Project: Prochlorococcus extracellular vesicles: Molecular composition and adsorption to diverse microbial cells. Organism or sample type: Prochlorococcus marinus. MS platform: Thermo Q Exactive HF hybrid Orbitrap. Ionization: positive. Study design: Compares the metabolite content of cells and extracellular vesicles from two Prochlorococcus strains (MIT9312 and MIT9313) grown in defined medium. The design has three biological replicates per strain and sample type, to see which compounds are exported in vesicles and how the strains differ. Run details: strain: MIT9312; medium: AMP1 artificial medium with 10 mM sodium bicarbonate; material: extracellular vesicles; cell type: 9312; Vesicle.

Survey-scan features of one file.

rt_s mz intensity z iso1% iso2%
103 199.108 4.3e4 - - -
103 407.374 4.2e4 - - -
103 238.191 4.1e4 - - -
103 423.183 4.0e4 - - -
104 401.172 1.5e5 - - -
104 418.199 1.1e5 - - -
104 462.226 7.9e4 - - -
104 142.086 5.3e4 - - -
104 371.363 5.1e4 - - -
105 147.080 4.0e4 - - -
106 474.234 2.0e5 - - -
106 388.197 1.3e5 - - -
106 527.155 8.5e4 - - -
106 490.176 5.7e4 - - -
107 493.113 3.4e5 1 19 -
107 471.131 1.4e5 - - -
107 589.256 1.3e5 - - -
107 510.202 1.2e5 - - -
107 451.166 9.8e4 - - -
107 494.207 7.2e4 - - -
107 509.087 6.1e4 - - -
107 393.086 5.7e4 - - -
107 534.139 5.6e4 - - -
107 261.148 5.1e4 - - -
108 402.213 8.8e4 - - -
108 555.318 4.6e4 - - -
108 479.261 4.2e4 - - -
108 198.149 3.9e4 - - -
109 293.191 3.9e5 2 33 -
109 585.375 9.3e4 - - -
109 141.547 5.5e4 - - -
110 202.109 4.8e4 - - -
110 169.072 4.6e4 - - -
110 124.041 4.4e4 - - -
111 310.126 1.1e5 - - -
111 388.176 7.4e4 - - -
111 363.176 7.3e4 - - -
111 347.181 7.0e4 - - -
111 349.198 6.7e4 - - -
111 326.100 6.3e4 - - -
